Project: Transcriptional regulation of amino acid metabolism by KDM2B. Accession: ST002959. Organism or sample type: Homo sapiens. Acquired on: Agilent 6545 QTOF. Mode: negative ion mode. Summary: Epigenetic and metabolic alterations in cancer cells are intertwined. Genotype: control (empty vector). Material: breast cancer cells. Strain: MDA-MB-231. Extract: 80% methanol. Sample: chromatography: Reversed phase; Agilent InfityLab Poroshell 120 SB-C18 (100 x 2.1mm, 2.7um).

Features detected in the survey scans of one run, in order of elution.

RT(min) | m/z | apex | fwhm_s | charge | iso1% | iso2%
15.56 | 283.1375 | 4.3e4 | 12 | - | - | -
15.56 | 485.0250 | 3.5e4 | 6 | - | - | -
15.56 | 595.0216 | 3.5e4 | 44 | - | - | -
15.56 | 809.0403 | 3.5e4 | 46 | - | - | -
15.57 | 577.0120 | 3.7e4 | 9 | - | - | -
15.57 | 789.0570 | 3.6e4 | 10 | - | - | -
15.57 | 256.1920 | 3.4e4 | 4 | - | - | -
15.58 | 215.1650 | 4.7e4 | 6 | - | - | -
15.58 | 559.0223 | 3.4e4 | 5 | - | - | -
15.59 | 117.0179 | 1.7e5 | 6 | - | - | -
15.59 | 783.0260 | 4.3e4 | 28 | - | - | -
15.59 | 615.0065 | 3.6e4 | 5 | - | - | -
15.60 | 495.0077 | 3.9e4 | 8 | - | - | -
15.60 | 797.0433 | 3.6e4 | 37 | - | - | -
15.60 | 540.9918 | 3.5e4 | 24 | - | - | -
15.60 | 503.0146 | 3.5e4 | 37 | - | - | -
15.61 | 357.1748 | 3.9e4 | 4 | - | - | -
15.63 | 409.0942 | 4.3e4 | 4 | - | - | -
15.64 | 363.0884 | 2.4e5 | 4 | 1 | 26 | -
15.65 | 385.0110 | 3.8e4 | 10 | - | - | -
15.65 | 841.0453 | 3.4e4 | 6 | - | - | -
15.65 | 315.2539 | 1.1e5 | 5 | 1 | 21 | -
15.66 | 883.0197 | 3.5e4 | 50 | - | - | -
15.68 | 418.9966 | 4.3e4 | 7 | - | - | -
15.68 | 397.0305 | 4.0e4 | 5 | - | - | -
15.68 | 539.0152 | 3.4e4 | 12 | - | - | -
15.69 | 234.1855 | 8.3e4 | 4 | - | - | -
15.69 | 368.1828 | 4.6e4 | 4 | - | - | -
15.70 | 313.2384 | 1.5e5 | 7 | 1 | 19 | -
15.70 | 451.0383 | 4.8e4 | 9 | - | - | -
15.70 | 829.0494 | 4.6e4 | 41 | - | - | -
15.70 | 357.2280 | 3.8e4 | 5 | - | - | -
15.70 | 545.0240 | 3.8e4 | 21 | - | - | -
15.71 | 287.2234 | 2.6e5 | 6 | 1 | 17 | -
15.71 | 467.0145 | 4.7e4 | 27 | - | - | -
15.71 | 403.0212 | 4.0e4 | 18 | - | - | -
15.72 | 879.0464 | 4.2e4 | 11 | - | - | -
15.72 | 823.0575 | 3.8e4 | 5 | - | - | -
15.72 | 811.0577 | 3.6e4 | 13 | - | - | -
15.72 | 497.0247 | 3.5e4 | 11 | - | - | -
15.73 | 529.0314 | 4.1e4 | 7 | - | - | -
15.73 | 777.0374 | 3.6e4 | 9 | - | - | -
15.74 | 325.1479 | 4.6e4 | 5 | - | - | -
15.74 | 533.0053 | 4.0e4 | 25 | - | - | -
15.74 | 721.0313 | 3.8e4 | 6 | - | - | -
15.74 | 370.9950 | 3.5e4 | 5 | - | - | -
15.74 | 395.0141 | 3.5e4 | 10 | - | - | -
15.75 | 549.0179 | 3.6e4 | 15 | - | - | -
15.75 | 427.0205 | 3.4e4 | 4 | - | - | -
15.76 | 815.0320 | 3.9e4 | 44 | - | - | -
15.77 | 257.2122 | 6.4e4 | 4 | - | - | -
15.77 | 311.2234 | 4.6e4 | 7 | - | - | -
15.77 | 543.0080 | 3.5e4 | 6 | - | - | -
15.77 | 547.0210 | 3.4e4 | 15 | - | - | -
15.78 | 102.9554 | 8.2e4 | 9 | - | - | -
15.78 | 497.0245 | 4.3e4 | 12 | - | - | -
15.78 | 238.9946 | 3.6e4 | 41 | - | - | -
15.78 | 228.9898 | 4.0e4 | 51 | - | - | -
15.79 | 459.0648 | 1.6e5 | 4 | 1 | 25 | 27
15.79 | 843.0272 | 4.0e4 | 17 | - | - | -
15.80 | 229.1803 | 2.4e5 | 4 | 1 | 12 | -
15.80 | 615.0072 | 3.6e4 | 17 | - | - | -
15.81 | 893.0227 | 4.1e4 | 23 | - | - | -
15.81 | 571.0214 | 3.6e4 | 14 | - | - | -
15.86 | 235.1701 | 1.5e5 | 4 | - | - | -
15.86 | 470.0880 | 1.5e5 | 4 | 1 | 23 | -
15.86 | 451.0027 | 4.2e4 | 20 | - | - | -
15.86 | 348.1848 | 3.6e4 | 3 | - | - | -
15.87 | 349.1802 | 4.4e4 | 4 | - | - | -
15.88 | 291.1602 | 2.5e5 | 7 | 1 | 22 | -
15.88 | 343.2129 | 4.2e4 | 7 | - | - | -
15.89 | 583.0405 | 3.4e4 | 9 | - | - | -
15.90 | 250.0570 | 1.9e5 | 147 | - | - | -
15.90 | 865.0289 | 3.7e4 | 40 | - | - | -
15.91 | 418.9966 | 3.7e4 | 8 | - | - | -
15.91 | 347.0531 | 3.6e4 | 14 | - | - | -
15.92 | 827.0318 | 3.6e4 | 26 | - | - | -
15.94 | 241.1808 | 6.4e4 | 4 | - | - | -
15.95 | 597.0179 | 3.9e4 | 40 | - | - | -
15.95 | 548.9984 | 3.5e4 | 4 | - | - | -
15.96 | 146.0301 | 3.5e4 | 4 | - | - | -
15.97 | 797.0443 | 4.3e4 | 12 | - | - | -
15.97 | 485.0054 | 3.4e4 | 61 | - | - | -
15.98 | 315.2536 | 2.3e5 | 5 | 1 | 21 | -
15.98 | 403.0018 | 3.5e4 | 6 | - | - | -
15.99 | 333.1355 | 9.9e4 | 3 | - | - | -
15.99 | 371.1723 | 5.6e4 | 4 | - | - | -
15.99 | 531.0084 | 4.2e4 | 32 | - | - | -
15.99 | 269.2127 | 3.1e5 | 5 | - | - | -
15.99 | 329.2338 | 6.2e4 | 8 | - | - | -
15.99 | 501.0365 | 3.5e4 | 4 | - | - | -
15.99 | 370.1760 | 3.5e4 | 5 | - | - | -
15.99 | 393.0179 | 3.4e4 | 42 | - | - | -
16.00 | 327.2175 | 4.1e4 | 6 | - | - | -
16.00 | 531.0280 | 3.5e4 | 5 | - | - | -
16.00 | 146.0109 | 3.4e4 | 4 | - | - | -
16.01 | 270.2074 | 6.1e4 | 2 | - | - | -
16.01 | 629.0247 | 4.6e4 | 10 | - | - | -
16.02 | 307.1588 | 1.3e5 | 6 | - | - | -
16.03 | 117.0179 | 1.6e5 | 146 | - | - | -
16.04 | 291.1602 | 2.6e5 | 6 | 1 | 19 | -
16.04 | 451.0384 | 4.1e4 | 10 | - | - | -
16.06 | 355.1953 | 4.2e4 | 5 | - | - | -
16.06 | 525.0179 | 3.4e4 | 34 | - | - | -
16.08 | 313.2383 | 8.3e4 | 13 | - | - | -
16.09 | 279.0532 | 1.2e5 | 266 | - | - | -
16.09 | 363.0722 | 4.3e4 | 74 | - | - | -
16.09 | 833.0225 | 3.5e4 | 25 | - | - | -
16.10 | 291.0659 | 1.7e5 | 7 | - | - | -
16.10 | 418.9965 | 4.3e4 | 4 | - | - | -
16.11 | 439.1192 | 1.7e5 | 4 | 1 | 27 | -
16.11 | 311.2233 | 6.1e4 | 6 | - | - | -
16.11 | 374.9897 | 3.4e4 | 13 | - | - | -
16.12 | 379.2166 | 3.6e4 | 8 | - | - | -
16.14 | 495.0283 | 3.7e4 | 18 | - | - | -
16.14 | 875.0337 | 3.5e4 | 8 | - | - | -
16.16 | 313.1579 | 7.3e4 | 6 | 1 | 21 | -
16.18 | 207.0460 | 1.1e5 | 269 | - | - | -
16.18 | 317.1870 | 8.9e4 | 4 | 1 | 18 | -
16.19 | 371.2438 | 7.4e4 | 4 | 1 | 29 | -
16.19 | 201.0220 | 4.9e4 | 130 | - | - | -
16.20 | 291.0071 | 1.5e5 | 9 | - | - | -
16.20 | 229.1804 | 5.3e4 | 4 | - | - | -
16.20 | 451.0027 | 4.2e4 | 9 | - | - | -
16.20 | 315.0275 | 3.7e4 | 9 | - | - | -
16.21 | 146.0302 | 4.2e4 | 5 | - | - | -
16.21 | 397.0300 | 3.9e4 | 14 | - | - | -
16.24 | 287.2233 | 1.5e5 | 6 | 1 | 16 | -
16.24 | 371.0150 | 3.9e4 | 29 | - | - | -
16.24 | 427.0978 | 1.3e5 | 4 | 1 | 39 | -
16.24 | 313.2382 | 7.1e4 | 7 | - | - | -
16.25 | 348.0597 | 4.7e4 | 134 | - | - | -
16.25 | 365.1408 | 3.6e4 | 4 | - | - | -
16.27 | 397.1388 | 1.1e5 | 7 | 1 | 20 | -
16.27 | 170.8320 | 3.5e4 | 7 | - | - | -
16.27 | 511.0399 | 3.4e4 | 6 | - | - | -
16.30 | 160.9754 | 5.5e4 | 63 | - | - | -
16.30 | 517.1288 | 6.0e4 | 7 | - | - | -
16.32 | 269.2127 | 1.4e5 | 4 | - | - | -
16.33 | 512.2998 | 5.6e4 | 4 | - | - | -
16.33 | 501.0367 | 4.0e4 | 42 | - | - | -
16.35 | 247.0586 | 2.6e5 | 6 | - | - | -
16.38 | 206.0165 | 1.1e5 | 13 | - | - | -
16.41 | 311.1687 | 7.9e4 | 8 | - | - | -
16.42 | 305.1759 | 6.1e4 | 4 | - | - | -
16.43 | 271.2277 | 1.9e5 | 5 | 1 | 17 | -
16.43 | 206.0494 | 1.2e5 | 220 | - | - | -
16.43 | 499.0208 | 3.5e4 | 12 | - | - | -
16.46 | 283.0006 | 4.0e4 | 116 | - | - | -
16.47 | 288.0344 | 5.9e4 | 7 | - | - | -
16.48 | 311.2233 | 1.2e5 | 2 | - | - | -
16.48 | 279.1637 | 7.1e4 | 6 | 1 | 16 | -
16.49 | 269.2127 | 2.4e5 | 4 | 1 | 19 | -
16.49 | 315.2179 | 4.5e4 | 3 | - | - | -
16.49 | 257.0057 | 3.8e4 | 59 | - | - | -
16.50 | 129.0545 | 4.9e4 | 17 | - | - | -
16.51 | 255.1965 | 6.2e4 | 4 | - | - | -
16.52 | 483.1087 | 6.5e4 | 5 | 1 | 24 | -
16.52 | 288.0771 | 6.0e4 | 11 | - | - | -
16.53 | 299.2227 | 2.0e5 | 4 | 1 | 19 | -
16.53 | 416.3387 | 4.9e4 | 3 | - | - | -
16.53 | 283.2279 | 3.8e4 | 5 | - | - | -
16.53 | 298.2469 | 3.5e4 | 4 | - | - | -
16.53 | 417.0176 | 3.5e4 | 16 | - | - | -
16.54 | 451.0025 | 3.7e4 | 9 | - | - | -
16.54 | 206.0165 | 1.1e5 | 6 | - | - | -
16.54 | 437.2913 | 5.5e4 | 4 | - | - | -
16.54 | 315.0275 | 4.0e4 | 21 | - | - | -
16.55 | 160.0267 | 4.1e4 | 116 | - | - | -
16.58 | 315.2537 | 5.7e4 | 6 | - | - | -
16.58 | 177.0181 | 2.1e5 | 246 | - | - | -
16.58 | 271.2278 | 2.0e5 | 5 | 1 | 18 | -
16.58 | 512.2999 | 6.7e4 | 4 | 1 | 25 | -
16.58 | 285.2072 | 5.0e4 | 6 | - | - | -
16.59 | 170.8697 | 3.7e4 | 20 | - | - | -
16.59 | 283.1917 | 3.5e4 | 7 | - | - | -
16.59 | 477.0183 | 3.4e4 | 4 | - | - | -
16.61 | 503.1307 | 5.1e4 | 5 | 1 | 37 | -
16.63 | 128.9956 | 5.4e4 | 9 | - | - | -
16.68 | 257.1761 | 6.5e4 | 3 | - | - | -
16.68 | 136.9085 | 4.4e4 | 4 | - | - | -
16.69 | 297.2432 | 1.1e5 | 6 | - | - | -
16.69 | 371.2440 | 4.1e4 | 6 | - | - | -
16.71 | 291.0659 | 1.8e5 | 34 | - | - | -
16.72 | 321.1745 | 7.0e4 | 5 | - | - | -
16.73 | 129.0546 | 4.9e4 | 11 | - | - | -
16.74 | 269.2125 | 2.4e5 | 4 | 1 | 19 | -
16.74 | 243.1964 | 1.3e5 | 5 | 1 | 18 | -
16.75 | 136.9902 | 1.1e5 | 4 | - | - | -
16.75 | 170.8322 | 4.0e4 | 13 | - | - | -
16.75 | 371.0150 | 3.9e4 | 36 | - | - | -
16.76 | 315.2536 | 1.9e5 | 6 | 1 | 17 | -
16.77 | 271.2277 | 2.6e5 | 5 | 1 | 16 | -
16.77 | 103.9188 | 3.8e4 | 18 | - | - | -
16.78 | 163.0388 | 8.9e4 | 119 | - | - | -
16.79 | 285.2438 | 5.1e4 | 13 | - | - | -
16.79 | 315.0274 | 3.9e4 | 10 | - | - | -
16.81 | 451.0027 | 5.1e4 | 11 | - | - | -
16.82 | 161.0231 | 4.5e4 | 3 | - | - | -
16.85 | 416.3387 | 9.1e4 | 4 | - | - | -
16.86 | 374.9899 | 3.6e4 | 56 | - | - | -
16.88 | 160.9754 | 5.8e4 | 6 | - | - | -
16.88 | 395.0141 | 3.5e4 | 18 | - | - | -
16.89 | 313.1645 | 1.5e5 | 6 | 1 | 27 | -
16.89 | 403.0211 | 3.6e4 | 7 | - | - | -
16.90 | 413.0249 | 3.9e4 | 85 | - | - | -
16.90 | 321.2101 | 3.7e4 | 5 | - | - | -
16.91 | 379.1564 | 7.5e4 | 10 | 1 | 23 | -
16.91 | 137.0233 | 4.4e4 | 26 | - | - | -
16.91 | 495.0285 | 3.9e4 | 62 | - | - | -
16.91 | 170.8697 | 4.1e4 | 5 | - | - | -
16.91 | 417.1937 | 3.9e4 | 8 | - | - | -
16.94 | 423.3268 | 3.5e4 | 9 | - | - | -
16.96 | 297.2431 | 2.5e5 | 8 | 1 | 19 | -
16.96 | 397.2271 | 2.5e5 | 5 | 1 | 19 | -
16.97 | 313.2381 | 2.2e5 | 3 | 1 | 20 | -
16.98 | 500.2777 | 4.9e4 | 3 | - | - | -
16.98 | 129.0543 | 4.8e4 | 4 | - | - | -
17.00 | 451.0381 | 4.7e4 | 15 | - | - | -
17.02 | 479.0332 | 3.7e4 | 50 | - | - | -
17.03 | 283.0004 | 4.2e4 | 37 | - | - | -
17.04 | 403.0212 | 3.7e4 | 6 | - | - | -
17.05 | 313.1645 | 1.3e5 | 4 | 1 | 22 | -
17.06 | 417.0004 | 4.3e4 | 24 | - | - | -
17.06 | 315.0274 | 4.0e4 | 22 | - | - | -
17.07 | 136.9085 | 4.9e4 | 20 | - | - | -
17.08 | 441.2523 | 1.0e5 | 5 | 1 | 26 | -
17.08 | 463.0225 | 3.9e4 | 110 | - | - | -
17.08 | 253.0102 | 3.6e4 | 17 | - | - | -
17.09 | 421.2264 | 1.3e5 | 5 | 1 | 23 | -
17.09 | 371.0151 | 5.3e4 | 38 | - | - | -
17.11 | 313.2381 | 9.1e4 | 5 | - | - | -
17.11 | 329.2337 | 3.7e4 | 6 | - | - | -
17.12 | 315.2536 | 1.3e5 | 9 | 1 | 13 | -
17.12 | 363.0722 | 4.0e4 | 12 | - | - | -
17.13 | 291.0072 | 1.8e5 | 16 | - | - | -
17.13 | 465.2895 | 4.4e4 | 6 | - | - | -
17.14 | 97.7189 | 4.2e4 | 6 | - | - | -
17.14 | 215.0090 | 3.8e4 | 5 | - | - | -
17.15 | 443.3499 | 1.1e5 | 4 | 1 | 34 | -
17.15 | 265.1480 | 5.8e4 | 3 | - | - | -
17.16 | 163.0045 | 6.8e4 | 3 | - | - | -
17.17 | 431.3194 | 9.3e4 | 110 | - | - | -
17.19 | 485.2789 | 4.2e4 | 7 | - | - | -
17.19 | 429.0364 | 3.8e4 | 54 | - | - | -
17.19 | 397.0300 | 3.7e4 | 12 | - | - | -
17.19 | 323.1903 | 1.4e5 | 5 | 1 | 20 | -
17.22 | 257.2123 | 1.9e5 | 5 | 1 | 14 | -
17.22 | 474.2854 | 1.3e5 | 14 | 1 | 18 | -
17.22 | 285.2439 | 4.3e4 | 4 | - | - | -
17.25 | 170.8697 | 5.0e4 | 16 | - | - | -
17.25 | 363.0283 | 3.5e4 | 13 | - | - | -
17.25 | 437.2916 | 3.6e4 | 4 | - | - | -
17.26 | 100.9321 | 3.8e4 | 8 | - | - | -
17.28 | 160.9754 | 6.1e4 | 15 | - | - | -
17.29 | 170.8322 | 4.1e4 | 5 | - | - | -
17.30 | 540.3318 | 5.1e4 | 4 | 1 | 32 | -
17.31 | 291.0071 | 1.7e5 | 5 | - | - | -
17.31 | 444.2764 | 3.6e4 | 3 | - | - | -
17.33 | 383.3172 | 4.5e4 | 5 | - | - | -
17.35 | 200.9971 | 3.9e4 | 10 | - | - | -
17.35 | 115.0135 | 3.5e4 | 8 | - | - | -
17.36 | 317.2336 | 8.0e4 | 4 | 1 | 24 | -
17.36 | 361.1668 | 3.9e4 | 5 | - | - | -
17.37 | 339.2151 | 6.9e4 | 3 | - | - | -
17.37 | 407.0152 | 3.5e4 | 13 | - | - | -
17.37 | 327.2539 | 1.1e5 | 5 | 1 | 19 | -
17.38 | 291.0071 | 2.0e5 | 11 | - | - | -
17.38 | 101.0229 | 4.1e4 | 7 | - | - | -
17.38 | 429.2854 | 4.0e4 | 4 | - | - | -
17.40 | 335.1895 | 5.6e4 | 6 | - | - | -
17.40 | 403.0212 | 3.8e4 | 14 | - | - | -
17.40 | 397.0298 | 3.8e4 | 11 | - | - | -
17.41 | 451.0028 | 4.8e4 | 24 | - | - | -
17.41 | 170.8322 | 4.7e4 | 4 | - | - | -
17.41 | 371.3169 | 4.6e4 | 3 | - | - | -
17.41 | 136.9085 | 4.3e4 | 19 | - | - | -
17.42 | 207.0174 | 8.8e4 | 10 | - | - | -
17.42 | 417.0165 | 4.3e4 | 12 | - | - | -
17.42 | 445.0122 | 3.4e4 | 7 | - | - | -
17.43 | 297.2432 | 1.6e5 | 5 | 1 | 20 | -
17.43 | 137.0051 | 4.3e4 | 9 | - | - | -
17.43 | 343.2492 | 4.0e4 | 4 | - | - | -
17.43 | 417.0005 | 3.8e4 | 8 | - | - | -
17.43 | 363.0281 | 3.8e4 | 8 | - | - | -
17.44 | 100.9321 | 3.5e4 | 9 | - | - | -
17.45 | 451.0386 | 5.5e4 | 6 | - | - | -
17.45 | 453.0179 | 3.7e4 | 76 | - | - | -
17.46 | 367.2164 | 9.3e4 | 5 | 1 | 21 | -
17.46 | 283.2279 | 6.6e4 | 4 | - | - | -
17.47 | 207.0458 | 8.3e4 | 12 | - | - | -
17.48 | 299.2595 | 1.4e5 | 5 | 1 | 22 | -
17.48 | 115.0135 | 3.7e4 | 14 | - | - | -
17.49 | 451.3072 | 5.7e4 | 5 | - | - | -
17.50 | 395.2557 | 4.7e4 | 3 | - | - | -
17.50 | 463.0225 | 4.5e4 | 18 | - | - | -
17.51 | 291.0660 | 1.9e5 | 10 | - | - | -
17.53 | 540.3309 | 9.9e4 | 5 | 1 | 28 | -
17.53 | 435.0075 | 4.7e4 | 122 | - | - | -
17.54 | 327.1797 | 1.4e5 | 10 | - | - | -
17.54 | 173.0228 | 1.0e5 | 19 | - | - | -
17.54 | 393.1719 | 8.9e4 | 10 | 1 | 24 | -
17.55 | 451.0034 | 4.6e4 | 5 | - | - | -
17.55 | 393.0182 | 3.9e4 | 100 | - | - | -
17.55 | 431.2086 | 3.5e4 | 12 | - | - | -
17.56 | 110.9839 | 3.6e4 | 5 | - | - | -
17.58 | 376.9857 | 3.5e4 | 14 | - | - | -
17.60 | 283.0003 | 4.7e4 | 29 | - | - | -
17.60 | 433.3341 | 5.0e4 | 6 | - | - | -
17.61 | 285.2072 | 1.2e5 | 4 | 1 | 19 | -
17.61 | 469.0291 | 7.0e4 | 122 | - | - | -
17.61 | 312.2546 | 6.8e4 | 4 | - | - | -
17.61 | 451.0383 | 4.4e4 | 3 | - | - | -
17.61 | 445.0314 | 3.7e4 | 24 | - | - | -
17.61 | 395.0139 | 3.6e4 | 14 | - | - | -
17.62 | 176.9972 | 1.8e5 | 6 | - | - | -
17.62 | 411.2427 | 4.9e4 | 5 | - | - | -
17.62 | 437.2922 | 3.6e4 | 3 | - | - | -
17.63 | 299.2595 | 2.0e5 | 4 | 1 | 21 | -
17.63 | 403.0016 | 4.3e4 | 9 | - | - | -
17.63 | 363.0281 | 4.3e4 | 14 | - | - | -
17.63 | 413.0054 | 3.7e4 | 5 | - | - | -
17.64 | 297.2431 | 2.0e5 | 5 | 1 | 19 | -
17.64 | 303.0078 | 4.1e4 | 3 | - | - | -
17.64 | 191.8595 | 4.1e4 | 19 | - | - | -
17.67 | 257.0056 | 5.6e4 | 123 | - | - | -
17.67 | 161.0231 | 4.9e4 | 20 | - | - | -
17.69 | 349.0557 | 5.7e4 | 3 | - | - | -
17.69 | 348.0591 | 3.7e4 | 17 | - | - | -
17.70 | 303.0557 | 4.6e4 | 4 | - | - | -
17.70 | 531.0091 | 3.9e4 | 12 | - | - | -
17.70 | 374.9898 | 3.5e4 | 11 | - | - | -
17.71 | 137.0050 | 4.5e4 | 6 | - | - | -
17.71 | 529.0314 | 4.1e4 | 120 | - | - | -
17.72 | 451.0388 | 5.4e4 | 4 | - | - | -
17.73 | 449.0242 | 3.6e4 | 10 | - | - | -
17.73 | 343.2492 | 3.6e4 | 12 | - | - | -
17.74 | 97.7191 | 3.8e4 | 13 | - | - | -
17.76 | 341.2703 | 8.8e4 | 4 | 1 | 27 | -
17.77 | 435.2113 | 1.6e5 | 8 | - | - | -
17.77 | 221.8512 | 6.6e4 | 3 | - | - | -
17.77 | 303.0078 | 5.1e4 | 17 | - | - | -
17.77 | 136.9085 | 4.5e4 | 7 | - | - | -
17.77 | 200.9971 | 3.6e4 | 3 | - | - | -
17.77 | 417.0006 | 4.4e4 | 28 | - | - | -
17.77 | 313.0116 | 3.6e4 | 36 | - | - | -
17.77 | 343.0012 | 3.5e4 | 5 | - | - | -
17.79 | 170.8697 | 5.0e4 | 6 | - | - | -
17.79 | 307.1947 | 4.9e4 | 7 | - | - | -
17.79 | 313.2381 | 4.3e4 | 4 | - | - | -
17.79 | 191.9315 | 3.6e4 | 6 | - | - | -
17.79 | 547.0211 | 4.1e4 | 56 | - | - | -
17.79 | 403.0212 | 4.0e4 | 28 | - | - | -
17.79 | 436.2141 | 4.0e4 | 9 | - | - | -
17.80 | 451.0028 | 4.9e4 | 10 | - | - | -
17.80 | 137.0050 | 4.5e4 | 3 | - | - | -
17.81 | 229.8817 | 4.3e4 | 109 | - | - | -
17.81 | 533.0418 | 4.2e4 | 8 | - | - | -
17.81 | 499.0213 | 3.7e4 | 14 | - | - | -
17.83 | 419.3014 | 5.8e4 | 4 | - | - | -
17.84 | 303.0558 | 4.5e4 | 10 | - | - | -
17.85 | 176.9973 | 2.0e5 | 10 | - | - | -
17.85 | 495.0285 | 3.9e4 | 74 | - | - | -
17.86 | 429.0362 | 4.4e4 | 34 | - | - | -
17.86 | 283.0214 | 4.3e4 | 11 | - | - | -
17.87 | 221.9463 | 6.6e4 | 9 | - | - | -
17.87 | 349.2055 | 3.8e4 | 6 | - | - | -
17.88 | 417.0165 | 4.2e4 | 4 | - | - | -
17.89 | 395.0138 | 3.7e4 | 14 | - | - | -
17.93 | 501.0368 | 5.1e4 | 103 | - | - | -
17.94 | 537.3860 | 1.0e5 | 64 | - | - | -
17.94 | 269.2124 | 3.9e4 | 13 | - | - | -
17.95 | 509.3336 | 4.2e4 | 53 | 1 | 36 | -
17.95 | 531.0086 | 4.0e4 | 37 | - | - | -
17.95 | 403.0018 | 3.8e4 | 11 | - | - | -
17.95 | 418.3443 | 3.5e4 | 68 | - | - | -
17.96 | 343.2492 | 4.0e4 | 9 | - | - | -
17.97 | 253.0102 | 4.6e4 | 74 | - | - | -
17.97 | 565.0123 | 3.6e4 | 26 | - | - | -
17.97 | 343.0206 | 3.5e4 | 2 | - | - | -
17.98 | 199.8044 | 1.2e5 | 66 | - | - | -
17.98 | 223.8485 | 7.6e4 | 37 | - | - | -
17.98 | 459.3794 | 5.5e4 | 31 | - | - | -
17.98 | 331.0224 | 4.6e4 | 14 | - | - | -
17.98 | 101.0230 | 4.0e4 | 34 | - | - | -
17.98 | 613.4300 | 3.5e4 | 7 | - | - | -
17.99 | 489.3624 | 1.6e5 | 24 | - | - | -
17.99 | 391.2526 | 1.6e5 | 31 | 1 | 22 | -
17.99 | 111.0186 | 4.7e4 | 8 | - | - | -
17.99 | 490.9953 | 3.4e4 | 72 | - | - | -
18.00 | 197.8070 | 2.0e5 | 80 | - | - | -
18.00 | 195.8101 | 1.6e5 | 75 | - | - | -
18.00 | 347.0338 | 3.7e4 | 15 | - | - | -
18.00 | 583.0410 | 3.5e4 | 103 | - | - | -
18.01 | 102.9553 | 1.5e5 | 152 | - | - | -
18.01 | 551.4025 | 4.7e4 | 40 | - | - | -
18.01 | 374.9902 | 3.9e4 | 19 | - | - | -
18.01 | 381.3374 | 3.8e4 | 5 | - | - | -
18.02 | 367.2647 | 7.9e4 | 4 | 1 | 25 | -
18.02 | 471.0082 | 3.5e4 | 107 | - | - | -
